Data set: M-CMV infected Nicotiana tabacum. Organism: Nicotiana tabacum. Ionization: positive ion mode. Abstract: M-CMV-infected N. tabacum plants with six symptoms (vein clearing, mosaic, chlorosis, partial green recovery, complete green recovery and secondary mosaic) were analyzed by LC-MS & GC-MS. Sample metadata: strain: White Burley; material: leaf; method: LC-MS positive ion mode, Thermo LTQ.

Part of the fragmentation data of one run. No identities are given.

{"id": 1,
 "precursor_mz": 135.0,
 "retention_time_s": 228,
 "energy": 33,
 "mz_array": [135.1,88.9,107.0,117.0,102.0,103.0,88.1],
 "intensity_array": [100,43,3,2,1,1,1]}

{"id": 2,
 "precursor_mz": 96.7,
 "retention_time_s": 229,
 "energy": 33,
 "mz_array": [95.9,97.0],
 "intensity_array": [100,82]}

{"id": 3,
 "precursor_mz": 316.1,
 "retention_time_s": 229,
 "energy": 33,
 "mz_array": [299.1,271.3,297.6,245.2],
 "intensity_array": [100,5,3,2]}

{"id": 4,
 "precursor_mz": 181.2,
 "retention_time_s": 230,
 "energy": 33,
 "mz_array": [134.0,133.0,163.0,135.0,132.1,164.0,161.9,149.0,160.9,136.1],
 "intensity_array": [100,70,38,26,7,5,5,4,2,2]}

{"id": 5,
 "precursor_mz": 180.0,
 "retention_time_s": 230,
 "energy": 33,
 "mz_array": [163.0,133.0,134.1,132.0,162.2,161.0,151.0],
 "intensity_array": [100,26,12,8,3,2,2]}

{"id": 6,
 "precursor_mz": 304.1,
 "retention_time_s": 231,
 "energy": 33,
 "mz_array": [286.9,199.0,285.6,166.2,260.2,271.1],
 "intensity_array": [100,17,6,3,2,2]}

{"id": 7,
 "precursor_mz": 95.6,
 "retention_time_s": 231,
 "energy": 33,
 "mz_array": [95.8,62.9,68.0],
 "intensity_array": [100,1,1]}

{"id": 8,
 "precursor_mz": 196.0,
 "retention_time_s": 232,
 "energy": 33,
 "mz_array": [164.0,163.2,150.0,177.1,178.0,181.7,179.0,134.1,149.0],
 "intensity_array": [100,24,10,6,6,5,3,3,2]}

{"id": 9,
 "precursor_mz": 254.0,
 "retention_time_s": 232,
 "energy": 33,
 "mz_array": [237.0,148.9,235.2],
 "intensity_array": [100,4,2]}

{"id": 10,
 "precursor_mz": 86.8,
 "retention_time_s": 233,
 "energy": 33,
 "mz_array": [86.9,68.8],
 "intensity_array": [100,1]}

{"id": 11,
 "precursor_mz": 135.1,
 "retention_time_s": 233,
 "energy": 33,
 "mz_array": [135.0,89.0,106.9,102.9,90.6,116.9,115.9,102.0],
 "intensity_array": [100,53,6,2,2,2,1,1]}

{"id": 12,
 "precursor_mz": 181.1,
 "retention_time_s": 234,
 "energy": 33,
 "mz_array": [134.1,133.1,163.0,135.0,132.1,162.0,148.9,164.1,161.0],
 "intensity_array": [100,72,25,20,8,4,4,3,3]}

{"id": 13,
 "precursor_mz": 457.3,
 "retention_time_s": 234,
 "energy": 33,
 "mz_array": [439.1,191.2,209.1,421.3,403.4,133.1,420.6,395.2],
 "intensity_array": [100,48,26,24,6,6,5,2]}

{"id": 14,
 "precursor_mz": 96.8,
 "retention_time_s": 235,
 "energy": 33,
 "mz_array": [95.9,96.9],
 "intensity_array": [100,69]}

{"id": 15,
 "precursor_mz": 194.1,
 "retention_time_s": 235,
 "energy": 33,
 "mz_array": [166.0,167.1,165.0],
 "intensity_array": [100,11,5]}

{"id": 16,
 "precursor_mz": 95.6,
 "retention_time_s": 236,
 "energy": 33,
 "mz_array": [95.9,95.0],
 "intensity_array": [100,66]}

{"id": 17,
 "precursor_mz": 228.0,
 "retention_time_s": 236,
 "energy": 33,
 "mz_array": [210.9,210.2,209.1,158.9,195.1,191.1],
 "intensity_array": [100,11,9,4,4,2]}

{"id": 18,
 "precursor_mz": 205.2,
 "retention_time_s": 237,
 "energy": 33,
 "mz_array": [187.0,186.0,170.0,169.0,149.0,188.0,173.0],
 "intensity_array": [100,50,31,10,8,6,2]}

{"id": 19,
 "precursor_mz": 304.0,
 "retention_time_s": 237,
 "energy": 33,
 "mz_array": [287.1,286.4,199.1,285.3,272.1],
 "intensity_array": [100,29,25,16,2]}

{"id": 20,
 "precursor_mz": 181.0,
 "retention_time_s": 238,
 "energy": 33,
 "mz_array": [134.0,133.1,163.1,135.0,132.2,162.0,148.9,161.0,164.1],
 "intensity_array": [100,99,34,21,12,5,5,3,2]}

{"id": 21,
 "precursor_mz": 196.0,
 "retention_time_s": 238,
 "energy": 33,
 "mz_array": [164.0,150.1,163.2,149.5,177.0,178.0,134.1,181.9,179.1,167.1],
 "intensity_array": [100,84,28,9,6,6,4,3,3,2]}

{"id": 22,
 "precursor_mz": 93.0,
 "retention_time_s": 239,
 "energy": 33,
 "mz_array": [93.0,60.9,74.9,75.9],
 "intensity_array": [100,46,3,1]}

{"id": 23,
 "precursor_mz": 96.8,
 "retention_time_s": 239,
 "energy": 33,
 "mz_array": [95.8,96.9],
 "intensity_array": [100,86]}

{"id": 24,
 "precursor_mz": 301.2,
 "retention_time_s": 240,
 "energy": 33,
 "mz_array": [133.0,134.0,271.3,270.2],
 "intensity_array": [100,76,8,6]}

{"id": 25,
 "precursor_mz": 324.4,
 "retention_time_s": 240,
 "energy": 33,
 "mz_array": [294.2,190.1,295.2,293.2,191.1,172.1,189.2],
 "intensity_array": [100,49,32,16,8,5,5]}

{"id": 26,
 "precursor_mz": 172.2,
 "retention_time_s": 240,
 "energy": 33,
 "mz_array": [154.1,108.9,155.0,137.0],
 "intensity_array": [100,8,6,4]}

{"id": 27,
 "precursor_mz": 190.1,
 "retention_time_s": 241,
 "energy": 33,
 "mz_array": [172.8,155.1],
 "intensity_array": [100,5]}

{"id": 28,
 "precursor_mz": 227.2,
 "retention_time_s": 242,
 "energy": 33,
 "mz_array": [195.1,209.2,180.1,196.1,210.1,181.0,179.0,152.0,208.2],
 "intensity_array": [100,78,25,7,5,4,4,2,2]}

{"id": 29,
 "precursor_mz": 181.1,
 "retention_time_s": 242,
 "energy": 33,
 "mz_array": [134.0,133.0,163.0,135.0,132.0,149.1,162.0,161.1,164.1],
 "intensity_array": [100,72,27,19,7,4,4,3,3]}

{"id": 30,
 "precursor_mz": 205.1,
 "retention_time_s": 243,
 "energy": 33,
 "mz_array": [187.1,186.0,170.1,169.2,149.0,187.9,173.0],
 "intensity_array": [100,53,26,14,8,6,2]}

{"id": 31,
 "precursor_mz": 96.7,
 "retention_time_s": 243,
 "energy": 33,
 "mz_array": [95.9,96.9],
 "intensity_array": [100,69]}

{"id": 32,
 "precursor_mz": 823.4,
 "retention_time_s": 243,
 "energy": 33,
 "mz_array": [805.4,538.3,660.3,700.1,659.3,791.6,628.2,773.4,627.3,643.5,506.5,804.7,790.6,661.3,668.3,789.4,611.7,629.5],
 "intensity_array": [100,91,58,56,33,31,25,24,21,18,15,12,12,11,10,9,7,6]}

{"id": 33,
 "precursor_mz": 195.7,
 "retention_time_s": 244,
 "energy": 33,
 "mz_array": [164.0,163.1,177.0,178.0,134.0,179.0,181.9,135.1],
 "intensity_array": [100,33,11,8,5,4,4,3]}

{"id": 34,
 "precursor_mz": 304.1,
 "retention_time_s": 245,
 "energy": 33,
 "mz_array": [286.9,199.0,286.3,285.2,111.1],
 "intensity_array": [100,22,22,5,2]}

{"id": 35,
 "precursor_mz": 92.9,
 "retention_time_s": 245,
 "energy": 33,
 "mz_array": [93.0,60.8,75.0,57.0,74.0],
 "intensity_array": [100,26,5,2,1]}

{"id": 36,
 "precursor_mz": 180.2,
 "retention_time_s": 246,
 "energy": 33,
 "mz_array": [134.0,132.9,163.0,135.0,131.9,162.2,160.9,148.0],
 "intensity_array": [100,83,76,16,14,10,6,3]}

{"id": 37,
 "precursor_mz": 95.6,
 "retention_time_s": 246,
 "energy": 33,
 "mz_array": [96.0,94.9],
 "intensity_array": [100,43]}

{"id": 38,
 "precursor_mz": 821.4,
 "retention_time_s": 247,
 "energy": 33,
 "mz_array": [659.2,627.3,641.6,803.4,789.5,303.2,583.5,285.3],
 "intensity_array": [100,42,29,28,7,6,4,3]}

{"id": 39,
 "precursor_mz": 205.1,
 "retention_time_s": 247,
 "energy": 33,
 "mz_array": [187.0,186.1,170.0,168.9,188.0,149.0],
 "intensity_array": [100,55,28,10,7,7]}

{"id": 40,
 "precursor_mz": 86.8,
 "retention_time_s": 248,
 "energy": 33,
 "mz_array": [86.9,68.9],
 "intensity_array": [100,1]}

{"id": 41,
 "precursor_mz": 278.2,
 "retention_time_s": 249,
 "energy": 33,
 "mz_array": [233.2,234.2,117.0,91.0,105.0,155.1,191.2,84.0],
 "intensity_array": [100,18,18,15,14,11,10,2]}

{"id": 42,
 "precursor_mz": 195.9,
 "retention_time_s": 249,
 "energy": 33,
 "mz_array": [163.9,163.2,177.9,177.1,134.1,181.6,178.9,135.0,149.9,149.1],
 "intensity_array": [100,34,13,12,8,6,5,5,2,2]}

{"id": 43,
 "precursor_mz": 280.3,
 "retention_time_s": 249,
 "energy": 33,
 "mz_array": [234.3,233.4,204.9,90.9,235.2,117.0,104.9,192.1,118.0,156.0,105.9,149.0,91.9,155.0,191.1,206.1,232.7],
 "intensity_array": [100,16,12,11,10,10,9,9,9,7,7,6,5,5,3,3,2]}

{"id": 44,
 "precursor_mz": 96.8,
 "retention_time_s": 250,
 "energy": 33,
 "mz_array": [96.9,95.8],
 "intensity_array": [100,74]}

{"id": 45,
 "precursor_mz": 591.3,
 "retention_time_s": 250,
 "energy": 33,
 "mz_array": [278.3,233.3],
 "intensity_array": [100,3]}

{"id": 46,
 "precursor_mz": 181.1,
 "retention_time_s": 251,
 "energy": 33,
 "mz_array": [134.0,132.9,163.0,135.0,131.9,161.9,149.0,163.9],
 "intensity_array": [100,71,25,23,7,4,4,2]}

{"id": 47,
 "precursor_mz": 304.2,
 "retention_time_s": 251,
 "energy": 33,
 "mz_array": [286.9,199.1,286.2,285.2],
 "intensity_array": [100,19,12,3]}

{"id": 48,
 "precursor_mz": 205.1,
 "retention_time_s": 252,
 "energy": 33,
 "mz_array": [187.1,186.1,170.0,168.9,148.9,188.0,173.0],
 "intensity_array": [100,54,30,11,6,5,2]}

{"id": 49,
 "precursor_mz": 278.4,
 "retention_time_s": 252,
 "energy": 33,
 "mz_array": [148.9,204.7,233.2,117.1,234.3,90.9,104.9,204.0,191.1,223.1,155.1],
 "intensity_array": [100,98,54,10,10,8,7,6,6,6,5]}

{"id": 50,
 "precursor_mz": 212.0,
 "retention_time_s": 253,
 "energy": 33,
 "mz_array": [195.0],
 "intensity_array": [100]}

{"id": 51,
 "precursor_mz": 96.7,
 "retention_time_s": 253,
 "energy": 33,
 "mz_array": [95.9,96.8],
 "intensity_array": [100,99]}

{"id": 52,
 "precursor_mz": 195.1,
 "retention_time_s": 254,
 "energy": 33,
 "mz_array": [134.0,135.0,133.1],
 "intensity_array": [100,29,15]}

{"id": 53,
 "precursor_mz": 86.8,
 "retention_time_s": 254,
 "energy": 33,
 "mz_array": [86.9,68.9],
 "intensity_array": [100,2]}

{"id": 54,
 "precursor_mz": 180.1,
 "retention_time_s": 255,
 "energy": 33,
 "mz_array": [133.0,133.9,163.1,135.1,132.0,162.2,161.0,151.0,148.0,146.9],
 "intensity_array": [100,99,84,19,19,13,9,5,4,2]}

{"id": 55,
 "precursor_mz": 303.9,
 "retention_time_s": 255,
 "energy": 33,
 "mz_array": [287.0,286.3,199.0,285.2,271.1,111.0],
 "intensity_array": [100,23,22,8,4,2]}

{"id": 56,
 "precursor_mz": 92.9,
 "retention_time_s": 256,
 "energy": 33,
 "mz_array": [93.0,60.9,64.9,74.2],
 "intensity_array": [100,27,3,1]}

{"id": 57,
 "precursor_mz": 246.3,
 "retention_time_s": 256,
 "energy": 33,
 "mz_array": [228.2,229.2,106.0,87.8,102.1,202.3],
 "intensity_array": [100,16,16,14,12,5]}

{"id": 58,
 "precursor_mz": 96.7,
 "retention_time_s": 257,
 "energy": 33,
 "mz_array": [95.9,96.8],
 "intensity_array": [100,65]}

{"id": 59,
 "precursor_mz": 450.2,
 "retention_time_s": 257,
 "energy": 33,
 "mz_array": [433.4],
 "intensity_array": [100]}

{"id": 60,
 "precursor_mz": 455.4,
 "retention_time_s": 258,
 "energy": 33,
 "mz_array": [327.2,411.4,437.7,437.0,328.3,427.1,385.3,412.5,367.3,423.3,293.4,388.2,407.8,281.2,311.2,309.3,355.9,386.1],
 "intensity_array": [100,57,16,15,15,13,12,11,11,9,9,8,7,6,6,6,5,5]}

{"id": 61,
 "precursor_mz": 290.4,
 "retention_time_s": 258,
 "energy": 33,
 "mz_array": [228.3,229.3,272.4,273.3],
 "intensity_array": [100,14,11,2]}

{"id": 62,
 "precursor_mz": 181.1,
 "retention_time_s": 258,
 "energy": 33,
 "mz_array": [134.0,133.0,163.0,135.1,132.2,162.2,148.9,164.1,161.0],
 "intensity_array": [100,67,39,20,8,7,6,4,2]}

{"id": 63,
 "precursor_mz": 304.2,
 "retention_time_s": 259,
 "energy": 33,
 "mz_array": [286.8,199.1,285.1],
 "intensity_array": [100,17,3]}

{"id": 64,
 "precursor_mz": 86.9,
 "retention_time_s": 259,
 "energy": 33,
 "mz_array": [86.9,68.8],
 "intensity_array": [100,2]}

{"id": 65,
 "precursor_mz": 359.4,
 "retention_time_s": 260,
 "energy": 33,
 "mz_array": [313.3,317.2,312.6,314.3,316.4,318.3],
 "intensity_array": [100,24,15,15,7,4]}

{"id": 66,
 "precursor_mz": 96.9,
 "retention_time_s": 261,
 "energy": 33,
 "mz_array": [96.9,68.9],
 "intensity_array": [100,1]}

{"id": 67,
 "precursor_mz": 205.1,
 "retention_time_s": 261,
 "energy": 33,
 "mz_array": [187.0,186.1,170.0,169.0,187.9,149.1,172.9],
 "intensity_array": [100,49,29,9,7,5,2]}

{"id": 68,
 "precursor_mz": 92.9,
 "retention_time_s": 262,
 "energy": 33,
 "mz_array": [93.0,60.9,74.8,64.1],
 "intensity_array": [100,28,1,1]}

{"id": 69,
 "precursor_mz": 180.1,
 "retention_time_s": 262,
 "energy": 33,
 "mz_array": [134.0,132.9,163.0,135.0,131.9,162.2,161.0,151.0,148.0,180.2,147.0],
 "intensity_array": [100,92,82,18,15,11,6,5,4,4,2]}

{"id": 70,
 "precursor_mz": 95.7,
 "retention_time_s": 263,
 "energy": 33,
 "mz_array": [95.9,95.0],
 "intensity_array": [100,58]}

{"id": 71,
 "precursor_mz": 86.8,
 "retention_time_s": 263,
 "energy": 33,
 "mz_array": [87.0,68.9],
 "intensity_array": [100,1]}

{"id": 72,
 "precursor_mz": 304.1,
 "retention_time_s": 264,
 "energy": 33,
 "mz_array": [287.0,286.3,199.0,285.2,111.0,269.2],
 "intensity_array": [100,30,23,4,2,2]}

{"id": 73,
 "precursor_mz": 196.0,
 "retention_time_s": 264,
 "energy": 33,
 "mz_array": [163.9,163.0,177.2,178.1,179.1,134.0,181.9,135.0,168.0],
 "intensity_array": [100,16,9,7,4,3,3,3,2]}

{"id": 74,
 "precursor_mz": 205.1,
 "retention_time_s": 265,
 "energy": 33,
 "mz_array": [187.1,186.1,169.9,169.2,149.1,188.1,172.9],
 "intensity_array": [100,52,26,10,7,6,3]}
